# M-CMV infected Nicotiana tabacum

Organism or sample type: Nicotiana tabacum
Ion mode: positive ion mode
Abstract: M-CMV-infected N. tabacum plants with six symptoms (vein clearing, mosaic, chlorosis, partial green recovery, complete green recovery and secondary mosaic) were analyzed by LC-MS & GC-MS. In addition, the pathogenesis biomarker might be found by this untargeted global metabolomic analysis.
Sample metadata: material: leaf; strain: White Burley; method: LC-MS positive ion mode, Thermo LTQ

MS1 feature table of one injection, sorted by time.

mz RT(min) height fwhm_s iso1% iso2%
355.2 2.88 1.8e4 3 - -
564.0 2.88 1.5e4 2 - -
80.2 2.88 1.4e4 9 - -
286.4 2.89 3.1e4 6 - -
557.6 2.89 1.4e4 2 48 -
373.2 2.89 1.4e4 3 - -
368.3 2.89 1.2e4 3 - -
416.3 2.89 5.9e4 2 34 7
389.5 2.89 5.3e4 2 - -
178.1 2.89 2.5e4 3 - -
232.2 2.89 1.4e4 3 - -
492.6 2.89 1.2e4 3 - -
222.1 2.90 3.4e4 2 - -
295.1 2.90 2.8e4 3 - -
326.2 2.90 1.7e4 2 - -
699.5 2.90 1.6e4 3 - -
395.2 2.90 1.5e4 16 - -
705.4 2.91 6.6e4 2 29 -
166.1 2.91 4.4e4 7 - -
317.3 2.91 4.3e4 2 - -
506.1 2.91 1.6e4 3 43 -
440.3 2.91 2.6e4 4 - -
213.1 2.91 2.1e4 3 - -
230.1 2.91 2.0e4 5 - -
226.2 2.91 1.9e4 2 - -
446.3 2.91 1.4e4 4 - -
573.9 2.92 2.3e4 2 - -
239.1 2.92 1.8e4 4 - -
583.5 2.93 2.0e4 2 38 -
461.9 2.94 1.7e4 5 - -
423.2 2.94 4.4e4 2 - -
445.4 2.94 2.8e4 3 - -
392.1 2.94 2.8e4 6 - -
448.2 2.94 1.8e4 2 - -
346.3 2.94 1.5e4 2 - -
409.3 2.95 3.0e4 2 - -
360.3 2.95 2.1e4 2 - -
506.4 2.95 1.6e4 6 - -
365.2 2.96 5.7e4 2 14 -
479.8 2.96 1.6e4 3 - -
536.1 2.96 1.6e4 6 - -
399.4 2.96 2.9e4 2 25 -
251.3 2.96 2.6e4 2 - -
359.4 2.97 2.4e4 5 - -
482.5 2.97 1.5e4 3 - -
364.1 2.97 1.4e4 2 - -
431.4 2.98 3.2e4 2 - -
376.0 2.98 1.6e4 2 - -
250.1 2.98 1.6e4 2 - -
328.1 2.98 1.5e4 5 - -
733.1 2.98 1.5e4 4 - -
483.7 2.98 1.4e4 3 - -
521.7 2.98 7.1e4 2 28 -
318.9 2.98 5.7e4 2 - -
277.2 2.98 4.1e4 3 - -
375.0 2.98 3.6e4 2 - -
267.4 2.98 3.5e4 2 - -
510.8 2.98 3.5e4 2 - -
329.0 2.98 2.4e4 3 - -
434.2 2.98 2.4e4 2 - -
575.5 2.98 2.4e4 2 51 -
524.8 2.98 2.1e4 3 43 -
462.9 2.98 2.1e4 2 49 -
482.1 2.98 1.7e4 3 - -
590.1 2.98 1.6e4 2 61 -
735.6 2.98 1.6e4 2 - -
610.2 2.98 1.5e4 3 59 -
587.8 2.98 1.5e4 2 - -
512.8 2.98 1.5e4 2 - -
363.3 2.98 1.5e4 4 - -
532.2 2.98 1.4e4 2 - -
601.6 2.98 1.4e4 2 - -
327.1 2.98 1.4e4 2 - -
790.0 2.98 1.4e4 2 - -
530.2 2.98 1.4e4 3 - -
770.0 2.98 1.3e4 1 - -
634.0 2.98 1.2e4 2 - -
105.1 2.99 4.4e4 10 - -
317.0 2.99 4.2e4 3 - -
216.1 2.99 3.3e4 5 - -
318.3 2.99 2.6e4 3 - -
578.3 2.99 2.1e4 3 - -
330.0 2.99 1.7e4 3 - -
732.1 2.99 1.6e4 3 - -
238.2 2.99 1.5e4 2 - -
381.4 2.99 1.3e4 4 - -
509.1 2.99 1.3e4 3 - -
374.3 2.99 1.3e4 3 - -
730.3 2.99 1.2e4 2 - -
511.4 2.99 1.2e4 3 - -
404.1 3.01 2.8e4 4 - -
632.0 3.01 1.7e4 2 - -
630.0 3.01 1.7e4 2 - -
631.1 3.01 1.3e4 2 - -
409.3 3.01 6.5e4 2 24 -
464.2 3.01 3.3e4 2 35 27
296.1 3.01 2.8e4 6 - -
346.3 3.01 1.5e4 4 - -
469.3 3.02 1.4e4 2 - -
441.2 3.02 1.4e4 4 - -
605.0 3.02 1.3e4 3 - -
215.1 3.03 3.0e4 3 - -
314.1 3.03 1.6e4 4 - -
495.3 3.03 1.5e4 4 - -
390.2 3.03 1.4e4 5 - -
432.4 3.03 7.0e4 2 29 -
415.1 3.03 5.1e4 2 29 12
414.0 3.03 5.0e4 2 - -
392.1 3.03 4.2e4 3 - -
313.2 3.03 3.2e4 2 - -
212.2 3.03 3.0e4 3 - -
220.1 3.03 2.7e4 6 - -
142.1 3.04 5.1e4 2 - -
519.2 3.04 4.2e4 2 25 -
605.9 3.04 3.7e4 2 42 24
559.4 3.04 1.8e4 2 37 -
282.3 3.04 1.4e4 5 - -
496.7 3.04 1.2e4 3 - -
195.2 3.05 6.1e4 14 - -
209.3 3.05 4.1e4 4 - -
255.1 3.05 1.3e4 5 - -
343.3 3.05 1.3e4 3 - -
188.1 3.06 2.8e4 5 - -
148.0 3.06 2.4e4 49 - -
443.5 3.06 2.1e4 2 45 -
441.9 3.06 1.9e4 3 - -
156.1 3.06 1.9e4 3 - -
384.1 3.06 1.6e4 6 - -
286.3 3.06 1.8e4 7 - -
307.3 3.07 1.7e4 2 - -
337.1 3.07 1.6e4 4 - -
80.2 3.07 1.3e4 8 - -
370.1 3.08 4.3e4 3 - -
138.0 3.08 2.4e4 19 - -
146.1 3.08 2.1e4 13 - -
375.2 3.08 1.5e4 2 - -
167.0 3.08 3.6e4 13 - -
496.2 3.08 3.1e4 3 - -
497.3 3.08 1.7e4 2 - -
258.1 3.08 1.5e4 5 - -
540.2 3.10 1.8e4 2 32 -
294.3 3.10 1.2e4 9 - -
309.0 3.11 1.8e4 14 - -
295.2 3.12 2.4e4 9 - -
235.9 3.12 1.8e4 11 - -
289.6 3.12 1.7e4 3 - -
266.1 3.12 2.7e4 3 - -
158.1 3.12 1.6e4 26 - -
486.9 3.12 1.4e4 3 - -
418.2 3.13 2.8e4 2 - -
442.3 3.13 1.9e4 2 - -
201.1 3.14 7.1e4 3 - -
423.3 3.14 5.3e4 2 19 12
534.6 3.14 4.9e4 2 - -
346.3 3.14 3.9e4 3 - -
347.3 3.14 2.2e4 2 - -
419.2 3.14 1.3e4 2 - -
483.9 3.14 1.3e4 2 - -
208.1 3.15 1.5e4 11 - -
356.0 3.16 6.5e4 2 29 -
340.2 3.16 3.2e4 2 24 -
437.5 3.16 2.9e4 7 43 -
390.5 3.16 2.5e4 4 - -
345.4 3.16 2.2e4 3 - -
129.1 3.16 2.0e4 32 - -
233.1 3.16 1.9e4 5 - -
361.3 3.16 1.6e4 4 - -
478.8 3.16 1.6e4 4 - -
519.2 3.16 1.5e4 5 - -
560.5 3.16 1.2e4 4 58 -
437.2 3.17 4.9e4 4 26 -
390.1 3.17 1.6e4 4 - -
362.1 3.17 1.4e4 2 - -
371.3 3.18 1.5e4 3 - -
324.3 3.18 1.5e4 3 - -
559.4 3.19 3.9e4 2 - -
400.2 3.19 1.9e4 7 - -
323.3 3.19 1.8e4 3 - -
260.1 3.19 1.6e4 2 - -
374.1 3.19 1.4e4 2 - -
441.2 3.20 1.5e4 4 - -
354.3 3.20 1.4e4 2 - -
436.6 3.20 1.4e4 6 - -
92.2 3.20 3.5e4 18 - -
688.4 3.20 3.0e4 2 28 -
353.2 3.20 1.2e4 2 - -
448.9 3.21 4.2e4 4 - -
454.4 3.21 4.2e4 2 - -
290.2 3.21 1.5e4 5 - -
262.2 3.21 1.4e4 4 - -
654.3 3.21 1.4e4 5 - -
171.1 3.22 4.8e4 5 - -
516.9 3.22 2.4e4 4 46 -
511.7 3.22 2.2e4 6 - -
299.2 3.22 1.9e4 3 - -
510.7 3.22 1.3e4 4 - -
248.2 3.22 1.3e4 6 - -
452.0 3.22 1.3e4 3 - -
538.3 3.22 3.5e4 2 52 -
156.1 3.22 3.1e4 2 - -
